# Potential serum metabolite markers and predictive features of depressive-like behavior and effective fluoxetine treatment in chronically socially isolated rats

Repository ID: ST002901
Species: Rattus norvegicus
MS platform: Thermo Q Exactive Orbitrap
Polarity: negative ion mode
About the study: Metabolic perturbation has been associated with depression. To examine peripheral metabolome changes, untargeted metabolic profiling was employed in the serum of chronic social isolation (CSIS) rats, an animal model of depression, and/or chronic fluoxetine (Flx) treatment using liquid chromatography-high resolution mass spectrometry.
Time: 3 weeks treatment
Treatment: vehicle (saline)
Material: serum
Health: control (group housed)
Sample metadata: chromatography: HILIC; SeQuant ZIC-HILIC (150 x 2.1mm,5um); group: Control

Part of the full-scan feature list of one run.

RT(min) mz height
8.01 221.0128 3.1e4
8.01 232.9316 3.0e4
8.01 268.9971 2.7e4
8.01 265.1476 2.6e4
8.01 157.0153 2.3e4
8.01 166.0154 2.2e4
8.01 240.9789 1.7e4
8.01 134.8959 1.6e4
8.01 156.0061 1.3e4
8.01 182.0467 1.3e4
8.01 165.0202 1.2e4
8.01 191.0569 1.0e4
8.01 221.1547 9.4e3
8.01 126.9062 9.3e3
8.01 115.0778 9.1e3
8.07 595.2886 4.9e5
8.07 132.8690 4.9e5
8.07 153.0316 4.8e5
8.07 266.0879 4.1e5
8.07 231.9318 3.0e5
8.07 258.0564 2.5e5
8.07 450.2624 2.2e5
8.07 306.0576 2.0e5
8.07 220.0830 1.4e5
8.07 300.0085 1.3e5
8.07 585.3049 1.3e5
8.07 447.0602 1.2e5
8.07 136.8643 1.1e5
8.07 255.2326 1.1e5
8.07 302.0065 1.0e5
8.07 474.2618 7.1e4
8.07 187.9425 5.8e4
8.07 138.0320 4.8e4
8.07 279.2325 3.7e4
8.07 193.0722 3.2e4
8.07 134.0008 2.9e4
8.07 201.0233 2.9e4
8.07 100.0413 2.4e4
8.07 430.0312 2.2e4
8.07 103.0047 2.2e4
8.07 194.0828 2.1e4
8.07 99.9267 1.9e4
8.07 110.0260 1.8e4
8.07 186.9347 1.6e4
8.07 144.9245 1.4e4
8.07 325.1838 1.4e4
8.07 229.9373 1.4e4
8.07 166.0517 1.3e4
8.07 173.1191 8.6e3
8.12 162.8400 4.0e5
8.12 160.8429 4.0e5
8.12 134.8663 2.8e5
8.12 242.0520 2.1e5
8.12 464.3144 1.8e5
8.12 164.8369 1.3e5
8.12 187.8616 1.3e5
8.12 438.2627 8.1e4
8.12 189.8588 7.0e4
8.12 141.8690 4.6e4
8.12 163.9092 2.6e4
8.12 248.9217 2.1e4
8.12 229.9525 1.7e4
8.12 311.1687 1.2e4
8.12 119.0264 1.2e4
8.12 191.0105 1.1e4
8.18 92.0351 4.7e5
8.18 310.0964 1.0e5
8.18 192.9294 3.6e4
8.18 157.0126 3.4e4
8.18 144.9604 2.2e4
8.18 89.0383 1.5e4
8.24 190.9292 2.6e5
8.24 71.0139 1.8e5
8.24 146.9397 1.1e5
8.24 195.0516 1.1e5
8.24 188.9499 2.8e4
8.24 324.0725 2.5e4
8.24 189.9323 2.5e4
8.24 122.0009 2.4e4
8.24 235.9263 2.4e4
8.24 102.9499 2.3e4
8.24 188.9339 2.1e4
8.24 469.7809 1.7e4
8.24 161.0230 1.6e4
8.24 194.9248 1.5e4
8.24 148.9197 1.0e4
8.30 238.0394 1.9e5
8.30 824.5452 9.8e4
8.30 816.5335 4.8e4
8.30 158.0291 1.1e4
8.35 800.5452 2.8e5
8.35 816.5763 2.0e5
8.35 812.5813 1.0e5
8.35 842.5544 3.8e4
8.35 814.5576 3.2e4
8.35 180.9003 1.4e4
8.35 294.0903 1.2e4
8.41 313.0565 4.1e5
8.41 147.0463 3.3e5
8.41 244.1092 2.6e5
8.41 788.5454 2.3e5
8.41 310.0018 1.4e5
8.41 846.5866 6.9e4
8.41 522.2835 4.9e4
8.46 238.1298 2.5e5
8.46 776.5452 2.4e5
8.46 184.0753 2.0e5
8.46 774.5296 1.8e5
8.46 452.1055 8.7e4
8.46 790.5591 8.1e4
8.46 520.2676 7.0e4
8.46 186.0723 6.0e4
8.46 255.0722 3.6e4
8.46 762.5658 3.3e4
8.46 89.0317 2.3e4
8.46 89.0426 1.3e4
8.52 818.5554 2.8e5
8.52 750.5301 1.6e5
8.52 790.5974 1.4e5
8.52 764.5452 1.2e5
8.52 239.0774 1.1e5
8.52 788.5820 4.6e4
8.52 792.5744 4.1e4
8.57 248.1140 4.0e5
8.57 315.0931 3.6e5
8.57 144.1041 3.2e5
8.57 111.0213 3.2e5
8.57 188.0936 3.0e5
8.57 285.0825 2.9e5
8.57 764.5821 1.9e5
8.57 306.9992 1.7e5
8.57 308.9962 1.2e5
8.57 340.9601 9.2e4
8.57 267.0724 8.8e4
8.57 133.0518 8.5e4
8.57 293.0488 6.7e4
8.57 155.8753 6.4e4
8.57 160.8979 6.4e4
8.57 162.8950 6.3e4
8.57 299.0981 6.2e4
8.57 433.2356 5.7e4
8.57 204.1246 5.5e4
8.57 120.0137 5.3e4
8.57 178.8812 4.8e4
8.57 85.0299 4.4e4
8.57 300.0755 3.3e4
8.57 127.0161 2.8e4
8.57 172.0260 2.6e4
8.57 78.9862 2.3e4
8.57 172.0988 2.0e4
8.57 232.0464 1.6e4
8.57 109.0420 1.2e4
8.63 145.0153 4.2e5
8.63 75.0089 3.8e5
8.63 231.9319 3.1e5
8.63 140.0113 3.0e5
8.63 310.1506 2.7e5
8.63 144.0466 2.3e5
8.63 329.0925 2.2e5
8.63 118.9054 2.0e5
8.63 157.0991 1.8e5
8.63 116.9299 1.4e5
8.63 337.0999 1.4e5
8.63 317.0205 1.3e5
8.63 230.9970 1.2e5
8.63 147.0310 1.1e5
8.63 457.2358 8.4e4
8.63 144.0314 6.4e4
8.63 130.9311 5.9e4
8.63 161.0102 5.9e4
8.63 96.0099 4.7e4
8.63 245.0434 4.2e4
8.63 338.0896 4.0e4
8.63 292.1400 3.8e4
8.63 265.1480 3.5e4
8.63 176.0289 3.5e4
8.63 285.0310 3.4e4
8.63 88.0046 3.1e4
8.63 114.0210 3.1e4
8.63 152.9874 3.1e4
8.63 294.1789 2.3e4
8.63 117.9300 2.3e4
8.63 191.0565 1.8e4
8.63 203.9372 1.8e4
8.63 98.9078 1.5e4
8.63 82.9464 1.4e4
8.68 225.0246 2.3e5
8.68 117.0206 2.1e5
8.68 133.0155 1.6e5
8.68 120.9025 6.5e4
8.68 116.0366 5.6e4
8.68 99.0097 4.8e4
8.68 187.9426 4.7e4
8.68 103.0047 3.4e4
8.68 232.9320 3.0e4
8.68 166.0155 2.8e4
8.68 149.0254 2.1e4
8.68 137.9877 2.1e4
8.68 194.0828 1.6e4
8.68 229.9373 1.6e4
